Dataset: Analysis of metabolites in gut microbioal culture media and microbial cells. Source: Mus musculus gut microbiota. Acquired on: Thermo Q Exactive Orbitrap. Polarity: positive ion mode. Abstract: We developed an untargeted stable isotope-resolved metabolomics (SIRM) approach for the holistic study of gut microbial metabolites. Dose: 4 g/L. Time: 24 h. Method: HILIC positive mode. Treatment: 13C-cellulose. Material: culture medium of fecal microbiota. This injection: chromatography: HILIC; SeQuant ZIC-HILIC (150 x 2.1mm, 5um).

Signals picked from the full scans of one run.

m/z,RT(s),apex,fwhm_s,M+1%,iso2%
99.0445,515,6.1e5,9,-,-
302.0800,515,5.3e5,9,-,-
283.0492,515,5.0e5,14,-,-
262.1289,515,5.0e5,7,-,-
279.1368,516,5.7e6,9,-,-
278.1334,516,5.4e6,9,-,-
280.1400,516,4.1e6,10,-,-
267.9762,516,3.4e6,10,-,-
217.0640,516,3.3e6,10,-,-
151.9834,516,3.1e6,11,-,-
220.0813,516,2.6e6,11,-,-
191.1541,516,2.4e6,13,-,-
148.0062,516,2.2e6,10,-,-
246.1333,516,2.0e6,9,-,-
239.9814,516,1.9e6,9,-,-
281.1434,516,1.9e6,10,-,-
503.2127,516,1.8e6,11,41,-
334.1601,516,1.6e6,13,-,-
257.1131,516,1.6e6,11,-,-
163.0600,516,1.3e6,11,-,-
248.1239,516,1.2e6,10,-,-
282.1465,516,1.1e6,9,-,-
171.0762,516,1.1e6,17,-,-
113.1076,516,1.1e6,20,-,-
259.1198,516,1.0e6,7,-,-
229.1289,516,1.0e6,11,-,-
267.1084,516,9.8e5,10,-,-
148.5951,516,9.2e5,17,-,-
190.0821,516,8.8e5,16,-,-
284.0076,516,8.8e5,9,-,-
168.9444,516,8.0e5,9,-,-
101.0172,516,7.3e5,11,-,-
360.1392,516,7.1e5,9,-,-
431.1700,516,6.9e5,10,-,-
219.0431,516,6.7e5,11,-,-
229.0640,516,6.5e5,10,-,-
195.9555,516,6.1e5,7,-,-
306.0933,516,5.3e5,6,-,-
247.0379,516,5.3e5,6,-,-
152.0566,518,3.9e6,14,-,-
231.0974,518,3.2e6,23,-,-
142.0723,518,2.9e6,14,-,-
134.0271,518,2.4e6,10,-,-
360.0233,518,2.4e6,10,-,-
228.1705,518,2.4e6,11,-,-
250.0741,518,1.8e6,13,-,-
218.0480,518,1.7e6,13,-,-
252.1444,518,1.6e6,11,-,-
301.9640,518,1.5e6,10,-,-
200.1028,518,1.2e6,11,-,-
215.1023,518,1.2e6,13,-,-
463.1419,518,1.1e6,9,-,-
117.0548,518,1.1e6,10,-,-
490.2132,518,1.0e6,11,-,-
193.0817,518,7.4e5,9,-,-
344.1812,518,7.2e5,7,-,-
150.0219,518,5.6e5,57,-,-
98.9846,518,5.5e5,9,-,-
315.1185,518,5.2e5,10,-,-
259.0858,519,4.5e6,14,-,-
233.1065,519,4.1e6,14,-,-
358.1712,519,3.1e6,11,19,-
275.0150,519,2.1e6,10,-,-
315.9973,519,1.2e6,10,-,-
503.2810,519,8.7e5,14,-,-
282.1556,519,6.6e5,9,-,-
393.0497,519,6.4e5,43,-,-
180.0652,519,5.8e5,10,-,-
200.0664,521,4.8e6,10,-,-
147.0763,521,3.4e6,11,-,-
548.7476,521,2.0e6,11,41,-
252.0356,521,1.9e6,31,-,-
317.0797,521,1.8e6,19,-,-
84.0450,521,1.8e6,11,-,-
183.0399,521,1.8e6,10,-,-
269.1854,521,1.8e6,14,-,-
268.0922,521,1.7e6,9,-,-
174.0872,521,1.5e6,16,-,-
393.0776,521,1.5e6,9,-,-
119.0453,521,1.4e6,10,-,-
293.1338,521,1.3e6,11,-,-
311.1344,521,1.0e6,13,-,-
291.1182,521,9.7e5,19,-,-
389.1115,521,8.5e5,10,-,-
305.0588,521,7.7e5,6,-,-
232.0918,521,5.2e5,13,-,-
218.0660,521,5.1e5,10,-,-
204.0865,522,5.4e6,19,-,-
318.1290,522,4.2e6,10,-,-
218.1020,522,3.0e6,10,-,-
356.1445,522,2.3e6,11,-,-
342.1652,522,2.3e6,11,-,-
273.1076,522,2.3e6,17,-,-
90.0918,522,2.2e6,11,-,-
88.0762,522,1.6e6,30,-,-
257.1239,522,1.5e6,13,-,-
99.0921,522,1.4e6,11,-,-
161.0378,522,1.2e6,24,-,-
194.9944,522,1.2e6,6,-,-
407.1223,522,1.2e6,9,-,-
203.0482,522,1.1e6,9,-,-
300.1185,522,9.5e5,16,-,-
163.9833,522,9.4e5,14,-,-
302.0978,522,9.3e5,7,-,-
248.1127,522,9.0e5,23,-,-
224.0043,522,9.0e5,14,-,-
179.0403,522,7.7e5,37,-,-
185.1647,522,7.2e5,6,-,-
156.0654,522,6.1e5,23,-,-
260.1602,522,5.6e5,31,-,-
213.0691,522,5.5e5,14,-,-
231.1450,522,5.5e5,11,-,-
226.0707,523,4.5e6,10,-,-
130.0499,523,4.4e6,29,-,-
265.1025,523,4.3e6,10,-,-
229.0817,523,3.8e6,9,-,-
244.0813,523,3.7e6,9,-,-
211.0091,523,3.1e6,9,-,-
444.0559,523,2.1e6,33,-,-
389.2386,523,1.7e6,9,-,-
310.1129,523,1.5e6,9,-,-
150.0760,523,9.1e5,10,-,-
258.9760,523,9.1e5,6,-,-
300.1660,523,8.1e5,20,-,-
84.0809,523,7.3e5,23,-,-
596.2661,523,6.5e5,6,-,-
357.0235,525,4.4e6,10,-,-
321.1399,525,4.1e6,13,-,-
305.1908,525,4.0e6,10,27,-
133.0608,525,3.9e6,9,-,-
143.0814,525,3.7e6,9,-,-
358.1349,525,2.6e6,11,-,-
202.0167,525,2.6e6,16,-,-
336.0853,525,2.5e6,10,-,-
239.1387,525,2.3e6,56,-,-
259.0924,525,1.9e6,16,-,-
717.0593,525,1.8e6,23,-,-
445.2049,525,1.7e6,19,-,-
448.0499,525,1.5e6,41,-,-
471.2914,525,1.4e6,16,-,-
200.0916,525,1.2e6,13,-,-
231.0431,525,1.1e6,29,-,-
245.0764,525,9.9e5,9,-,-
307.9743,525,9.6e5,7,-,-
262.0917,525,8.5e5,16,-,-
165.0038,525,7.6e5,7,-,-
442.0587,525,7.5e5,39,-,-
450.0465,525,6.1e5,37,-,-
187.1076,526,5.2e6,10,-,-
318.2170,526,5.0e6,9,-,-
258.1080,526,4.9e6,10,-,-
216.0864,526,4.2e6,11,-,-
347.2013,526,3.6e6,10,-,-
350.2113,526,2.5e6,11,-,-
291.0639,526,2.3e6,13,-,-
283.0765,526,2.0e6,11,-,-
219.0972,526,1.9e6,11,-,-
256.0926,526,1.6e6,17,-,-
384.1502,526,1.5e6,10,-,-
233.0587,526,1.2e6,30,-,-
313.0516,526,1.2e6,7,-,-
399.1978,526,9.8e5,13,-,-
246.0970,526,9.3e5,29,-,-
234.1333,526,9.2e5,14,-,-
217.1181,526,9.0e5,11,-,-
188.0664,526,8.9e5,6,-,-
177.0434,526,8.8e5,39,-,-
494.2091,526,8.6e5,7,-,-
180.0323,526,7.6e5,6,-,-
391.0525,526,7.4e5,31,-,-
142.1589,526,6.9e5,10,-,-
88.0398,526,6.5e5,11,-,-
211.1074,528,4.9e6,9,-,-
225.0867,528,3.8e6,9,-,-
164.0453,528,3.8e6,9,-,-
713.0653,528,3.7e6,43,-,-
711.0682,528,3.0e6,44,-,-
249.1076,528,2.6e6,10,-,-
169.0741,528,2.6e6,9,-,-
269.9917,528,2.5e6,13,-,-
361.1710,528,2.5e6,17,-,-
198.0758,528,2.4e6,16,-,-
260.1256,528,2.4e6,9,-,-
120.0558,528,2.4e6,9,-,-
145.0607,528,2.2e6,9,-,-
499.0559,528,2.1e6,23,-,-
446.0529,528,2.1e6,43,-,-
282.0635,528,2.0e6,16,-,-
338.0495,528,2.0e6,40,-,-
214.0707,528,2.0e6,11,-,-
166.0610,528,1.8e6,10,-,-
195.1126,528,1.8e6,9,-,-
709.0711,528,1.8e6,39,-,-
556.1916,528,1.7e6,13,-,-
247.0746,528,1.6e6,13,-,-
124.0870,528,1.5e6,7,-,-
501.0527,528,1.4e6,29,-,-
270.0732,528,1.3e6,14,-,-
188.1757,528,1.2e6,10,-,-
298.1026,528,1.2e6,9,-,-
